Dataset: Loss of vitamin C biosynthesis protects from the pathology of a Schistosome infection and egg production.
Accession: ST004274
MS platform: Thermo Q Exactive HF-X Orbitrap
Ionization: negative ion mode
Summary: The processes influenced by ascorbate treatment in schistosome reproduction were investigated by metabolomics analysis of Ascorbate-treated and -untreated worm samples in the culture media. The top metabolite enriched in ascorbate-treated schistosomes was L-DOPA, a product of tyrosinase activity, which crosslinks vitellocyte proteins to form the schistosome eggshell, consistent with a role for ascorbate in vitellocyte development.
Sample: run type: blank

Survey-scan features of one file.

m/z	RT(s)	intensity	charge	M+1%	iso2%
327.181	462	1.3e5	-	-	-
220.992	462	1.2e5	-	-	-
101.072	462	9.7e4	-	-	-
293.176	462	8.4e4	-	-	-
158.127	462	6.2e4	-	-	-
165.016	463	6.0e5	-	-	-
341.109	463	5.3e5	-	-	-
313.113	463	5.0e5	1	15	-
156.999	463	3.1e5	-	-	-
136.991	463	2.3e5	-	-	-
319.027	463	1.6e5	-	-	-
154.966	463	1.6e5	-	-	-
283.192	463	8.5e4	-	-	-
204.005	463	8.1e4	-	-	-
299.259	463	6.3e4	-	-	-
152.035	463	5.1e4	-	-	-
228.205	463	5.1e4	-	-	-
167.044	464	3.7e5	-	-	-
173.082	464	1.8e5	-	-	-
140.072	464	1.7e5	-	-	-
309.171	464	1.3e5	-	-	-
225.987	464	9.5e4	-	-	-
180.067	464	6.0e4	-	-	-
230.013	465	5.4e5	-	-	-
155.038	465	1.5e5	-	-	-
184.062	465	1.2e5	-	-	-
223.029	465	9.5e4	-	-	-
391.021	465	8.5e4	-	-	-
89.044	465	7.7e4	-	-	-
145.087	465	7.4e4	-	-	-
256.992	465	6.6e4	-	-	-
233.017	465	6.3e4	-	-	-
157.062	465	5.4e4	-	-	-
209.934	467	6.1e5	-	-	-
227.065	467	2.8e5	-	-	-
299.098	467	1.3e5	-	-	-
256.131	467	1.0e5	-	-	-
243.039	467	7.0e4	-	-	-
76.970	468	3.0e5	-	-	-
211.931	468	2.6e5	-	-	-
159.066	468	1.6e5	-	-	-
236.992	468	1.2e5	-	-	-
269.015	468	9.9e4	-	-	-
155.947	468	9.6e4	-	-	-
191.002	468	9.1e4	-	-	-
240.970	468	7.3e4	-	-	-
155.006	468	5.9e4	-	-	-
311.296	468	5.8e4	-	-	-
97.030	468	5.4e4	-	-	-
165.040	469	1.7e6	1	6	-
288.909	469	4.9e5	-	-	-
257.055	469	2.3e5	-	-	-
189.005	469	1.7e5	-	-	-
95.980	469	1.5e5	-	-	-
285.082	469	6.3e4	-	-	-
88.040	470	1.7e6	-	-	-
286.912	470	1.1e6	-	-	-
96.960	470	3.6e5	-	-	-
325.185	470	2.4e5	-	-	-
233.924	470	2.3e5	-	-	-
113.036	470	2.1e5	-	-	-
268.946	470	2.0e5	-	-	-
336.899	470	1.8e5	-	-	-
234.922	470	1.5e5	-	-	-
280.983	470	1.3e5	-	-	-
236.972	470	1.2e5	-	-	-
243.099	470	1.2e5	-	-	-
166.015	470	7.8e4	-	-	-
141.018	470	7.5e4	-	-	-
164.035	470	7.4e4	-	-	-
290.906	470	7.2e4	-	-	-
139.999	470	6.6e4	-	-	-
155.010	470	6.3e4	-	-	-
138.971	470	6.1e4	-	-	-
172.106	470	5.3e4	-	-	-
234.981	470	4.9e4	-	-	-
187.061	471	1.3e5	-	-	-
255.227	471	1.3e5	-	-	-
213.049	471	1.3e5	-	-	-
354.131	471	1.2e5	-	-	-
305.012	471	9.4e4	-	-	-
259.052	471	9.1e4	-	-	-
201.077	471	6.6e4	-	-	-
323.038	471	6.2e4	-	-	-
228.049	471	6.0e4	-	-	-
156.028	471	5.3e4	-	-	-
238.994	471	5.1e4	-	-	-
239.202	471	4.7e4	-	-	-
311.169	472	2.2e5	-	-	-
266.005	472	1.5e5	-	-	-
212.929	472	1.4e5	-	-	-
184.002	472	8.3e4	-	-	-
397.989	472	6.8e4	-	-	-
94.998	472	6.5e4	-	-	-
128.062	472	5.1e4	-	-	-
168.028	473	4.6e5	-	-	-
231.099	473	2.1e5	-	-	-
250.031	473	1.4e5	-	-	-
297.153	473	9.7e4	-	-	-
258.071	473	8.2e4	-	-	-
